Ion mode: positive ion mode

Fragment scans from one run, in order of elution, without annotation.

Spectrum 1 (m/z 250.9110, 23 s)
| m/e | RelativeIntensity |
| ----- | ----- |
| 89.9111 | 3 |
| 95.0544 | 3 |
| 132.9064 | 48 |
| 133.9036 | 3 |
| 140.9713 | 3 |
| 146.1141 | 3 |
| 149.9128 | 100 |
| 149.9782 | 3 |
| 150.9156 | 36 |
| 151.9204 | 3 |
| 152.9209 | 8 |
| 167.9254 | 38 |
| 169.9206 | 6 |
| 190.9566 | 3 |
| 191.9350 | 6 |
| 208.9466 | 3 |
| 208.9590 | 4 |
| 236.8764 | 4 |

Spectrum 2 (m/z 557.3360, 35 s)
| m/e | RelativeIntensity |
| ----- | ----- |
| 70.0686 | 12 |
| 110.0756 | 10 |
| 112.0902 | 10 |
| 115.0917 | 13 |
| 127.0919 | 22 |
| 155.0878 | 21 |
| 167.0982 | 10 |
| 169.1150 | 25 |
| 185.1104 | 13 |
| 197.1106 | 18 |
| 197.1358 | 12 |
| 217.1425 | 22 |
| 239.1587 | 100 |
| 240.1604 | 11 |
| 256.1837 | 16 |
| 296.1788 | 10 |
| 529.3403 | 78 |
| 530.3428 | 23 |

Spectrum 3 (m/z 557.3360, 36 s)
| m/e | RelativeIntensity |
| ----- | ----- |
| 70.0683 | 14 |
| 112.0910 | 10 |
| 115.0911 | 12 |
| 127.0918 | 23 |
| 152.0869 | 11 |
| 155.0880 | 23 |
| 169.1154 | 23 |
| 185.1077 | 11 |
| 197.1103 | 19 |
| 197.1380 | 12 |
| 217.1413 | 21 |
| 239.1587 | 100 |
| 240.1613 | 10 |
| 256.1849 | 23 |
| 296.1810 | 15 |
| 413.2406 | 16 |
| 529.3387 | 85 |
| 530.3448 | 22 |

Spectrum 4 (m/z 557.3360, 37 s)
| m/e | RelativeIntensity |
| ----- | ----- |
| 70.0689 | 18 |
| 72.0845 | 2 |
| 98.0645 | 5 |
| 120.0856 | 3 |
| 126.0592 | 5 |
| 155.0861 | 2 |
| 166.0928 | 2 |
| 171.1551 | 4 |
| 195.1195 | 2 |
| 217.1411 | 2 |
| 239.1589 | 5 |
| 263.1478 | 100 |
| 264.1508 | 11 |
| 360.2022 | 18 |
| 361.2079 | 3 |
| 529.3409 | 5 |

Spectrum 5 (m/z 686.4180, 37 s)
| m/e | RelativeIntensity |
| ----- | ----- |
| 70.0687 | 10 |
| 110.0753 | 14 |
| 112.0914 | 22 |
| 155.0879 | 15 |
| 157.1145 | 10 |
| 169.1142 | 65 |
| 197.1097 | 48 |
| 217.1395 | 12 |
| 223.1628 | 12 |
| 229.1625 | 100 |
| 251.1591 | 25 |
| 413.2405 | 28 |
| 430.2694 | 11 |
| 556.3034 | 21 |
| 573.3287 | 47 |
| 574.3359 | 10 |
| 669.3896 | 34 |
| 686.4175 | 91 |

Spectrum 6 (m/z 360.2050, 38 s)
| m/e | RelativeIntensity |
| ----- | ----- |
| 68.0496 | 5 |
| 70.0691 | 100 |
| 71.0723 | 6 |
| 86.0995 | 9 |
| 98.0638 | 14 |
| 110.0748 | 7 |
| 110.1016 | 3 |
| 116.0777 | 4 |
| 120.0857 | 17 |
| 126.0592 | 3 |
| 136.0847 | 3 |
| 155.1250 | 4 |
| 167.1331 | 3 |
| 178.1388 | 2 |
| 190.1402 | 2 |
| 192.0826 | 2 |
| 229.1641 | 3 |
| 263.1477 | 6 |

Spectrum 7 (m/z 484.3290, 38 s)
| m/e | RelativeIntensity |
| ----- | ----- |
| 70.0689 | 41 |
| 72.0845 | 10 |
| 86.1006 | 24 |
| 127.0915 | 97 |
| 128.0943 | 5 |
| 155.0875 | 57 |
| 156.0890 | 5 |
| 169.1393 | 5 |
| 181.1034 | 4 |
| 185.1714 | 25 |
| 213.1685 | 4 |
| 215.1464 | 100 |
| 216.1498 | 8 |
| 226.1620 | 3 |
| 255.1424 | 4 |
| 272.1694 | 10 |
| 273.1753 | 2 |

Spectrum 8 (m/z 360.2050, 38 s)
| m/e | RelativeIntensity |
| ----- | ----- |
| 70.0688 | 100 |
| 71.0736 | 5 |
| 84.0840 | 5 |
| 86.0996 | 9 |
| 88.0798 | 3 |
| 98.0650 | 14 |
| 103.0612 | 3 |
| 104.0575 | 4 |
| 110.0781 | 3 |
| 116.0761 | 3 |
| 120.0858 | 15 |
| 126.0641 | 3 |
| 142.1275 | 3 |
| 148.0589 | 2 |
| 165.1441 | 2 |
| 167.1222 | 3 |
| 239.1446 | 2 |
| 263.1480 | 14 |

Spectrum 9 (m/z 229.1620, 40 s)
| m/e | RelativeIntensity |
| ----- | ----- |
| 68.0465 | 4 |
| 70.0692 | 100 |
| 71.0873 | 4 |
| 84.0472 | 4 |
| 84.0848 | 7 |
| 86.0997 | 29 |
| 98.0589 | 4 |
| 112.0882 | 4 |
| 115.0598 | 6 |
| 120.0834 | 4 |
| 130.0678 | 12 |
| 131.1550 | 4 |
| 140.0587 | 4 |
| 141.1066 | 5 |
| 143.0820 | 4 |
| 144.0849 | 4 |
| 188.1095 | 4 |
| 212.2433 | 4 |

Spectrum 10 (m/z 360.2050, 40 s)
| m/e | RelativeIntensity |
| ----- | ----- |
| 70.0692 | 100 |
| 71.0741 | 2 |
| 72.0849 | 4 |
| 86.0993 | 4 |
| 91.0586 | 2 |
| 98.0642 | 13 |
| 103.0568 | 2 |
| 107.0547 | 3 |
| 110.0751 | 3 |
| 120.0863 | 12 |
| 126.0595 | 4 |
| 130.0545 | 3 |
| 132.1018 | 3 |
| 142.1287 | 4 |
| 156.1413 | 2 |
| 185.1018 | 3 |
| 215.1012 | 2 |
| 263.1517 | 8 |

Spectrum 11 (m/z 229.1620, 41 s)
| m/e | RelativeIntensity |
| ----- | ----- |
| 70.0696 | 100 |
| 85.0873 | 6 |
| 86.1004 | 5 |
| 103.0556 | 7 |
| 117.0680 | 6 |
| 118.0640 | 7 |
| 125.0764 | 5 |
| 130.0717 | 12 |
| 131.0732 | 5 |
| 143.0836 | 7 |
| 154.0722 | 4 |
| 157.0738 | 10 |
| 159.0974 | 5 |
| 161.1006 | 11 |
| 167.0745 | 4 |
| 169.0922 | 6 |
| 183.0974 | 10 |
| 183.1153 | 4 |

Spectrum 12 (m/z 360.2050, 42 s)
| m/e | RelativeIntensity |
| ----- | ----- |
| 70.0690 | 100 |
| 84.0465 | 4 |
| 86.0999 | 10 |
| 87.0983 | 4 |
| 98.0647 | 16 |
| 103.0586 | 7 |
| 109.0829 | 3 |
| 110.0753 | 3 |
| 112.0766 | 3 |
| 114.0987 | 3 |
| 120.0852 | 13 |
| 126.0609 | 3 |
| 136.0837 | 4 |
| 142.1284 | 7 |
| 166.0902 | 3 |
| 205.1794 | 3 |
| 229.1715 | 3 |
| 263.1465 | 14 |
